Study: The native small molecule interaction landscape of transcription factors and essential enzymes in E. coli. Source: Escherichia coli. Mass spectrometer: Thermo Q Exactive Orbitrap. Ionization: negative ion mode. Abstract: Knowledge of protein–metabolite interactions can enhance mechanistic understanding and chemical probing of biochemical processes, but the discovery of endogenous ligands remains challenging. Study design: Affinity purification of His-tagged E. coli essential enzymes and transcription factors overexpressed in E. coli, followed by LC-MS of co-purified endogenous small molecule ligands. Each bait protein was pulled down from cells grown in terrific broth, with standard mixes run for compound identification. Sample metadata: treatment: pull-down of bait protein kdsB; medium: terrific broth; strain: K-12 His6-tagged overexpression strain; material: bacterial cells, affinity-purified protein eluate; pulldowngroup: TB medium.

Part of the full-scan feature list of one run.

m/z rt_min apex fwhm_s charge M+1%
564.790 1.05 3.9e5 19 - -
269.969 1.05 3.6e5 9 - -
489.900 1.05 3.6e5 7 - -
426.917 1.05 3.5e5 8 - -
988.646 1.05 3.5e5 15 - -
694.757 1.05 3.3e5 14 - -
242.176 1.05 3.2e5 8 - -
529.893 1.05 2.4e5 6 - -
250.108 1.05 2.4e5 8 - -
860.700 1.05 2.2e5 14 - -
767.735 1.05 2.1e5 12 - -
225.007 1.05 1.9e5 14 - -
595.865 1.05 1.7e5 6 - -
542.808 1.05 1.7e5 20 - -
165.984 1.05 1.6e5 12 - -
648.773 1.05 1.5e5 15 - -
489.140 1.05 1.5e5 6 - -
241.974 1.05 1.5e5 8 - -
463.921 1.05 1.5e5 6 - -
488.928 1.05 1.4e5 5 - -
198.983 1.05 1.3e5 11 - -
109.996 1.05 1.3e5 7 - -
283.118 1.05 1.2e5 7 - -
710.747 1.05 1.1e5 15 - -
107.016 1.05 1.1e5 7 - -
135.044 1.07 7.9e6 9 1 8
187.966 1.07 4.2e6 12 - -
253.938 1.07 2.6e6 12 - -
424.901 1.07 1.5e6 7 - -
255.954 1.07 1.4e6 11 - -
143.107 1.07 1.4e6 11 1 9
184.097 1.07 1.2e6 8 1 9
464.894 1.07 1.1e6 8 - -
215.961 1.07 1.1e6 11 - -
121.031 1.07 1.1e6 12 - -
321.925 1.07 1.0e6 9 - -
157.122 1.07 9.7e5 19 1 9
361.918 1.07 9.3e5 9 - -
611.823 1.07 8.9e5 9 - -
530.866 1.07 7.6e5 7 - -
171.138 1.07 6.9e5 29 - -
677.795 1.07 6.5e5 9 - -
570.858 1.07 5.2e5 7 - -
150.961 1.07 4.2e5 18 - -
636.830 1.07 3.9e5 7 - -
115.075 1.07 3.6e5 18 - -
398.922 1.07 3.6e5 8 - -
140.107 1.07 3.2e5 8 - -
386.924 1.07 3.2e5 7 - -
292.958 1.07 3.2e5 8 - -
169.032 1.07 3.1e5 7 - -
335.941 1.07 2.8e5 9 - -
573.848 1.07 2.6e5 9 - -
218.949 1.07 2.5e5 15 - -
375.934 1.07 2.5e5 8 - -
676.823 1.07 2.5e5 7 - -
639.819 1.07 2.3e5 8 - -
441.906 1.07 2.3e5 8 - -
492.889 1.07 2.2e5 7 - -
154.993 1.07 2.1e5 11 - -
129.091 1.07 2.1e5 41 - -
438.914 1.07 1.9e5 8 - -
995.688 1.07 1.9e5 7 - -
108.995 1.07 1.8e5 13 - -
282.940 1.07 1.7e5 12 - -
146.986 1.07 1.7e5 5 - -
853.703 1.07 1.7e5 12 - -
577.801 1.07 1.4e5 14 - -
272.958 1.07 1.4e5 11 - -
338.930 1.07 1.3e5 11 - -
449.203 1.07 1.3e5 5 - -
481.899 1.07 1.3e5 8 - -
959.667 1.07 1.3e5 13 - -
136.982 1.07 1.2e5 7 - -
851.747 1.07 1.2e5 7 - -
429.906 1.07 1.1e5 5 - -
293.931 1.09 6.1e6 11 1 2
359.902 1.09 5.3e6 11 1 3
227.958 1.09 4.2e6 13 - -
399.895 1.09 3.8e6 12 - -
465.866 1.09 2.6e6 12 1 5
505.859 1.09 1.7e6 11 - -
571.831 1.09 1.2e6 11 1 7
176.975 1.09 9.9e5 11 - -
204.970 1.09 7.7e5 20 - -
427.890 1.09 7.2e5 9 - -
310.935 1.09 5.7e5 14 - -
823.752 1.09 5.5e5 8 - -
717.788 1.09 5.4e5 9 - -
167.019 1.09 5.1e5 11 - -
783.759 1.09 5.0e5 8 - -
467.883 1.09 4.8e5 9 - -
533.854 1.09 4.0e5 9 - -
680.784 1.09 3.9e5 11 - -
333.923 1.09 3.4e5 12 - -
751.260 1.09 2.9e5 7 - -
324.914 1.09 2.8e5 12 - -
258.942 1.09 2.6e5 15 - -
848.759 1.09 2.4e5 6 - -
771.256 1.09 2.3e5 8 - -
742.795 1.09 2.2e5 7 - -
267.951 1.09 2.2e5 12 - -
532.882 1.09 2.0e5 6 - -
364.906 1.09 2.0e5 14 - -
271.949 1.09 2.0e5 11 - -
804.242 1.09 1.8e5 11 - -
998.675 1.09 1.8e5 12 - -
679.812 1.09 1.8e5 6 - -
698.278 1.09 1.8e5 9 - -
745.784 1.09 1.7e5 6 - -
232.965 1.09 1.4e5 12 - -
1035.680 1.09 1.3e5 9 - -
906.685 1.09 1.3e5 13 - -
1144.631 1.09 1.2e5 12 - -
227.165 1.09 1.2e5 7 - -
782.787 1.09 1.2e5 5 - -
504.831 1.09 1.2e5 14 - -
718.760 1.11 3.3e6 13 1 17
190.954 1.11 2.7e6 22 - -
296.919 1.11 2.3e6 18 1 4
256.926 1.11 2.0e6 20 - -
184.967 1.11 1.9e6 30 - -
362.891 1.11 1.8e6 18 1 6
652.789 1.11 1.8e6 14 1 11
166.956 1.11 1.5e6 22 - -
877.706 1.11 6.2e5 11 1 26
574.819 1.11 5.6e5 13 - -
270.942 1.11 5.4e5 16 - -
897.703 1.11 5.4e5 12 1 20
376.906 1.11 5.3e5 14 - -
970.680 1.11 4.5e5 13 - -
646.790 1.11 4.2e5 11 - -
614.812 1.11 3.9e5 13 - -
718.274 1.11 3.3e5 7 - -
719.262 1.11 3.1e5 11 - -
696.778 1.11 2.9e5 9 - -
752.753 1.11 2.9e5 9 - -
786.749 1.11 2.8e5 9 - -
216.968 1.11 2.8e5 12 - -
699.772 1.11 2.7e5 12 - -
714.753 1.11 2.7e5 12 - -
860.045 1.11 2.4e5 12 - -
1056.648 1.11 2.4e5 13 - -
824.239 1.11 2.3e5 9 - -
242.947 1.11 2.2e5 12 - -
838.056 1.11 2.2e5 9 - -
739.258 1.11 2.1e5 12 2 61
244.963 1.11 2.1e5 18 - -
754.081 1.11 2.1e5 9 - -
889.724 1.11 2.0e5 7 - -
732.091 1.11 2.0e5 7 - -
944.019 1.11 2.0e5 8 - -
792.239 1.11 1.8e5 11 2 90
643.797 1.11 1.8e5 7 - -
430.878 1.11 1.7e5 14 - -
805.736 1.11 1.7e5 9 - -
119.052 1.11 1.7e5 19 - -
878.208 1.11 1.7e5 9 2 99
604.783 1.11 1.6e5 16 - -
1076.644 1.11 1.6e5 8 - -
873.702 1.11 1.6e5 13 - -
588.834 1.11 1.6e5 11 - -
966.665 1.11 1.6e5 14 - -
1248.581 1.11 1.6e5 11 - -
979.340 1.11 1.5e5 9 3 92
858.717 1.11 1.5e5 11 - -
820.717 1.11 1.5e5 13 - -
1109.631 1.11 1.5e5 9 - -
580.311 1.11 1.4e5 13 2 93
408.883 1.11 1.3e5 11 - -
381.879 1.11 1.3e5 12 - -
378.922 1.11 1.3e5 8 - -
1001.331 1.11 1.2e5 12 - -
626.810 1.11 1.2e5 14 - -
917.698 1.11 1.2e5 12 - -
972.680 1.11 1.2e5 8 - -
892.709 1.11 1.2e5 11 - -
898.204 1.11 1.1e5 11 2 95
471.838 1.11 1.1e5 13 - -
400.867 1.13 1.6e7 15 1 5
612.796 1.13 5.9e6 14 1 11
440.860 1.13 5.6e6 16 1 5
367.882 1.13 5.4e6 15 1 5
824.725 1.13 4.4e6 13 1 12
506.831 1.13 4.0e6 16 1 7
546.824 1.13 3.6e6 16 1 8
930.689 1.13 2.5e6 13 1 14
665.778 1.13 2.2e6 11 1 20
632.792 1.13 1.7e6 12 1 11
559.814 1.13 1.6e6 12 1 24
685.774 1.13 1.5e6 12 1 15
738.757 1.13 1.3e6 11 1 10
402.883 1.13 1.3e6 16 - -
144.974 1.13 1.0e6 14 - -
1036.653 1.13 1.0e6 13 1 19
771.742 1.13 1.0e6 12 1 31
468.855 1.13 1.0e6 15 - -
758.752 1.13 9.7e5 13 1 17
791.738 1.13 8.8e5 12 1 19
230.947 1.13 8.4e5 20 - -
453.850 1.13 7.7e5 15 - -
1014.670 1.13 7.7e5 13 1 16
908.706 1.13 7.5e5 13 1 16
508.848 1.13 7.4e5 14 - -
844.721 1.13 7.3e5 12 1 16
802.742 1.13 6.7e5 12 1 13
526.828 1.13 5.3e5 11 - -
368.383 1.13 5.0e5 15 2 52
314.900 1.13 5.0e5 14 - -
376.865 1.13 5.0e5 18 - -
484.850 1.13 4.9e5 16 - -
449.843 1.13 4.9e5 18 - -
983.671 1.13 4.8e5 12 1 26
641.775 1.13 4.3e5 15 - -
864.716 1.13 4.0e5 13 - -
348.387 1.13 4.0e5 15 2 51
613.297 1.13 3.9e5 11 - -
950.685 1.13 3.8e5 11 - -
555.806 1.13 3.7e5 15 - -
666.280 1.13 3.7e5 11 2 117
1003.667 1.13 3.3e5 12 - -
588.793 1.13 3.3e5 16 1 30
686.275 1.13 3.0e5 12 2 76
416.899 1.13 3.0e5 15 - -
692.781 1.13 2.9e5 15 - -
560.315 1.13 2.8e5 8 - -
1089.634 1.13 2.7e5 8 - -
482.829 1.13 2.6e5 16 - -
590.814 1.13 2.5e5 15 - -
1142.616 1.13 2.5e5 11 - -
747.739 1.13 2.5e5 14 - -
633.293 1.13 2.3e5 12 2 85
482.871 1.13 2.3e5 14 - -
800.722 1.13 2.3e5 14 - -
873.377 1.13 2.2e5 9 - -
772.243 1.13 2.2e5 11 2 145
601.805 1.13 2.2e5 12 - -
1098.653 1.13 2.1e5 13 - -
789.403 1.13 2.0e5 13 - -
767.413 1.13 2.0e5 11 - -
522.863 1.13 2.0e5 12 - -
845.222 1.13 1.9e5 11 2 62
707.769 1.13 1.8e5 11 - -
593.808 1.13 1.8e5 11 - -
354.892 1.13 1.8e5 14 - -
389.877 1.13 1.7e5 14 - -
866.716 1.13 1.6e5 11 - -
336.912 1.13 1.6e5 14 - -
966.009 1.13 1.6e5 8 - -
855.725 1.13 1.5e5 9 - -
1162.612 1.13 1.4e5 11 - -
749.761 1.13 1.3e5 13 - -
1120.631 1.13 1.3e5 11 - -
128.979 1.13 1.3e5 11 - -
931.191 1.13 1.2e5 12 - -
926.682 1.13 1.2e5 16 - -
825.395 1.13 1.2e5 9 - -
628.829 1.13 1.2e5 9 - -
312.914 1.15 1.4e6 20 - -
579.809 1.15 8.6e5 12 1 15
396.861 1.15 5.7e5 18 - -
429.847 1.15 2.6e5 16 - -
895.367 1.15 2.4e5 9 - -
608.789 1.15 2.3e5 16 - -
630.784 1.15 2.0e5 15 - -
825.225 1.15 1.9e5 11 - -
246.942 1.15 1.6e5 14 - -
334.896 1.17 1.4e7 19 1 4
268.924 1.17 8.5e6 21 1 3
294.903 1.17 5.5e6 20 1 4
122.966 1.17 4.3e6 25 - -
188.938 1.17 4.0e6 26 1 2
347.885 1.17 4.0e6 15 1 5
206.949 1.17 1.6e6 25 - -
480.852 1.17 1.1e6 15 - -
401.369 1.17 5.9e5 14 - -
165.040 1.17 5.4e5 24 - -
1116.637 1.17 3.9e5 13 - -
304.901 1.17 3.3e5 26 - -
661.771 1.17 3.0e5 14 - -
335.397 1.17 1.8e5 12 - -
373.884 1.17 1.3e5 11 - -
586.817 1.17 1.2e5 12 - -
228.931 1.19 1.6e7 21 1 3
162.959 1.19 1.5e7 25 1 1
140.977 1.19 1.5e6 27 - -
370.872 1.19 4.9e5 24 - -
436.844 1.19 4.5e5 24 - -
272.921 1.19 3.7e5 27 - -
387.878 1.19 2.3e5 14 - -
277.924 1.19 2.1e5 19 - -
343.896 1.19 2.1e5 19 - -
171.959 1.19 1.6e5 21 - -
442.866 1.19 1.5e5 14 - -
187.954 1.19 1.3e5 20 - -
476.837 1.19 1.2e5 20 - -
237.931 1.19 1.2e5 18 - -
202.952 1.21 1.1e6 21 - -
323.883 1.21 2.0e5 16 - -
384.875 1.21 1.4e5 15 - -
211.952 1.21 1.3e5 20 - -
125.899 1.21 1.2e5 14 - -
130.050 1.43 2.7e5 423 - -
178.902 1.45 1.3e5 50 - -
160.060 1.51 1.3e5 26 - -
214.108 3.24 4.0e5 35 1 12
198.040 3.41 4.4e5 14 1 9
277.129 3.50 3.3e5 17 1 13
126.091 3.50 2.3e5 18 1 10
168.029 3.50 1.9e5 19 - -
170.081 3.52 6.1e5 20 1 9
152.034 3.58 3.8e5 13 1 9
228.124 3.69 3.9e5 9 1 13
335.171 3.86 1.4e5 13 1 18
140.107 4.01 2.2e5 19 1 9
184.097 4.03 6.2e5 19 1 10
253.083 4.10 1.3e5 8 - -
243.160 4.20 2.0e5 6 1 16
232.924 4.63 1.4e5 132 - -
228.160 4.65 1.3e5 6 - -
165.058 4.71 1.2e5 8 - -
242.176 5.18 1.2e6 6 1 14
170.978 5.27 2.8e5 245 - -
133.013 5.29 2.0e5 159 - -
152.967 5.31 2.0e5 289 - -
216.853 5.35 4.8e5 22 - -
217.853 5.35 1.1e5 22 - -
133.068 5.39 1.2e5 5 - -
119.052 5.48 1.2e5 27 - -
133.068 5.50 2.6e5 9 1 8
311.186 5.52 1.5e5 6 - -
244.985 5.73 1.3e5 11 - -
159.084 5.88 5.1e5 15 1 8
162.959 5.90 1.2e5 36 - -
167.052 5.94 1.6e5 108 1 11
154.946 6.01 5.9e5 241 - -
157.122 6.05 1.4e6 16 1 10
172.957 6.18 1.1e6 245 - -
192.910 6.30 3.0e5 92 - -
116.927 6.32 1.0e7 121 - -
117.927 6.32 1.3e6 79 1 8
272.883 6.32 1.0e6 40 - -
216.853 6.32 7.2e5 65 - -
227.165 6.32 2.3e5 9 1 13
273.883 6.32 2.1e5 41 - -
217.853 6.32 1.6e5 65 - -
236.979 6.32 1.2e5 8 - -
194.905 6.34 6.1e6 92 - -
195.905 6.34 9.5e5 91 1 8
118.926 6.34 3.5e5 78 - -
294.831 6.34 2.6e5 36 1 25
196.902 6.34 2.3e5 91 - -
350.860 6.34 1.4e5 40 1 34
290.176 6.43 1.6e5 11 1 20
293.176 6.49 8.1e5 11 1 20
171.138 6.49 7.9e5 15 1 12
238.870 6.49 7.6e5 60 - -
237.871 6.49 7.1e5 60 - -
236.870 6.49 4.0e5 60 - -
239.871 6.49 4.0e5 60 - -
236.105 6.49 1.2e5 5 - -
240.870 6.51 1.1e6 60 - -
234.872 6.51 6.3e5 60 - -
242.872 6.51 4.4e5 60 - -
114.933 6.51 2.8e5 79 - -
309.170 6.51 1.6e5 9 1 20
120.065 6.55 2.2e5 439 - -
344.979 6.60 1.2e5 8 - -
185.154 6.68 2.5e5 21 - -
355.204 6.68 1.1e5 5 - -
316.191 6.70 3.4e5 6 1 22
313.238 6.70 1.8e5 8 - -
221.121 6.76 1.9e6 5 1 10
199.169 6.85 2.0e6 9 1 12
447.134 6.85 1.2e5 6 - -
193.071 6.87 1.3e6 7 1 5
194.071 6.87 1.3e5 6 - -
318.207 6.89 4.7e6 5 1 21
165.040 6.89 1.4e6 12 1 4
160.892 6.89 6.2e5 103 - -
279.918 6.89 4.9e5 5 - -
418.132 6.89 3.5e5 5 - -
149.008 6.89 3.2e5 14 - -
161.912 6.89 2.5e5 65 - -
270.207 6.89 2.4e5 7 - -
166.039 6.89 1.3e5 14 - -
444.972 6.91 1.8e5 5 - -
281.143 6.91 1.2e5 12 - -
125.899 6.91 1.1e5 19 - -
412.966 6.93 2.0e5 7 - -
277.144 6.93 1.5e5 7 - -
368.976 6.93 1.4e5 7 - -
156.894 6.99 5.3e5 103 - -
213.185 6.99 5.2e5 7 1 13
158.892 6.99 3.4e5 104 - -
121.065 7.01 5.3e5 17 1 10
299.259 7.01 2.0e5 7 - -
355.285 7.01 1.2e5 7 - -
494.969 7.03 1.5e5 5 - -
163.075 7.05 1.1e5 41 - -
